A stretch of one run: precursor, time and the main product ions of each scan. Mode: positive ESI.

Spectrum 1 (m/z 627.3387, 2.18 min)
97.0761 / 0.37
139.1214 / 0.01
219.1657 / 0.02
219.1815 / 0.01
220.1731 / 0.03
301.1458 / 0.03
486.3335 / 0.02
507.0365 / 0.01
531.2880 / 0.04
583.1985 / 0.01
610.2802 / 0.10
627.3398 / 1.00

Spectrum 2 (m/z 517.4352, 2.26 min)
59.0623 / 0.18
122.0705 / 0.02
301.2117 / 0.02
351.1822 / 0.03
396.2917 / 0.04
397.1953 / 0.05
405.1161 / 0.03
437.2116 / 0.02
457.1900 / 0.07
457.2508 / 0.03
459.1981 / 0.02
461.1856 / 0.05
500.2988 / 0.03
517.4364 / 1.00

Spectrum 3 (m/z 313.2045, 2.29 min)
91.0554 / 0.67
121.0290 / 0.02
149.0228 / 0.84
170.1136 / 0.03
205.0853 / 0.29
225.1140 / 0.03
239.0630 / 0.03
239.0714 / 0.04
245.2218 / 0.03
271.9491 / 0.02
295.1951 / 1.00

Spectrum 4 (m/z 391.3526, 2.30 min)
59.0623 / 0.08
71.0867 / 0.03
149.0225 / 1.00
167.0321 / 0.16
261.1437 / 0.02
279.1590 / 0.07
331.1496 / 0.03
391.3565 / 0.21

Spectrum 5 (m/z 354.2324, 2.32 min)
81.0664 / 0.04
88.1129 / 0.04
210.1255 / 0.03
252.1692 / 0.04
295.1934 / 1.00
295.2216 / 0.04
296.2074 / 0.06
313.2123 / 0.09
319.2633 / 0.07
319.3037 / 0.08
336.3336 / 0.10
336.3489 / 0.03
337.3027 / 0.14
354.2354 / 0.71

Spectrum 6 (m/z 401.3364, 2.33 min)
59.0619 / 0.04
88.1120 / 0.04
109.0614 / 0.02
147.1146 / 0.02
234.1135 / 0.02
312.2943 / 0.07
312.3085 / 0.04
341.0824 / 0.04
360.1893 / 0.31
383.2328 / 0.07
383.3304 / 0.12
384.2143 / 0.05
384.3056 / 0.01
401.3385 / 1.00

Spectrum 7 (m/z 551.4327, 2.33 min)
119.0844 / 0.19
120.0879 / 0.07
129.0527 / 0.04
133.0643 / 0.04
184.0726 / 0.17
236.1436 / 0.03
237.1640 / 0.06
238.1681 / 0.12
295.1951 / 0.36
309.1378 / 0.07
414.1920 / 0.08
491.1994 / 0.03
491.2783 / 0.05
534.2929 / 1.00

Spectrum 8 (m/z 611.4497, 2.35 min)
184.0735 / 0.22
295.1921 / 0.26
296.1929 / 0.09
311.2479 / 0.11
333.1643 / 0.06
333.2346 / 0.15
355.0709 / 0.13
356.0744 / 0.06
431.1046 / 0.06
524.3425 / 0.11
524.3725 / 1.00
551.3005 / 0.23
551.4319 / 0.40
611.4470 / 0.22

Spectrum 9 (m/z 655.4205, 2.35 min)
125.1051 / 0.15
261.0472 / 0.11
301.1413 / 1.00
301.2068 / 0.12
351.2318 / 0.15
367.1908 / 0.15
377.1349 / 0.31
377.1906 / 0.15
377.2591 / 0.56
524.3666 / 0.12
579.5092 / 0.57
582.3037 / 0.13
599.2734 / 0.13
638.3004 / 0.17

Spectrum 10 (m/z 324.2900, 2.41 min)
84.0835 / 0.02
149.0221 / 0.49
181.0506 / 0.02
196.1123 / 0.02
205.0847 / 0.21
223.1058 / 0.06
279.0913 / 0.03
279.1577 / 0.45
282.1751 / 0.02
289.1750 / 0.04
289.2610 / 0.02
306.2808 / 0.02
307.2648 / 0.12
324.2890 / 1.00

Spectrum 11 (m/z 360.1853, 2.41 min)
105.0332 / 0.18
135.1176 / 0.06
163.0739 / 1.00
233.2220 / 0.08
251.2372 / 0.31
268.2989 / 0.12
301.1397 / 0.47
302.1385 / 0.06
325.2453 / 0.11
325.2744 / 0.31
343.1008 / 0.06
343.1580 / 0.18
343.2881 / 0.38
360.1849 / 0.44

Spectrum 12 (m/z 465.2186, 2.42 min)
59.0622 / 0.06
197.0735 / 0.04
220.1236 / 0.21
223.1469 / 0.09
235.1464 / 0.60
237.1616 / 0.10
301.1566 / 0.04
313.1357 / 0.04
331.1462 / 0.53
345.2098 / 1.00
361.2024 / 0.04
405.1623 / 0.05
405.2278 / 0.18
465.2164 / 0.15

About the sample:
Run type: pooled QC
Method: positive mode QTOF lipidomics
Title: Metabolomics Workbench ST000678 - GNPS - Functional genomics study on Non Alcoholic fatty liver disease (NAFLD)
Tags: Metabolomics Workbench, ST000678, MS analysis
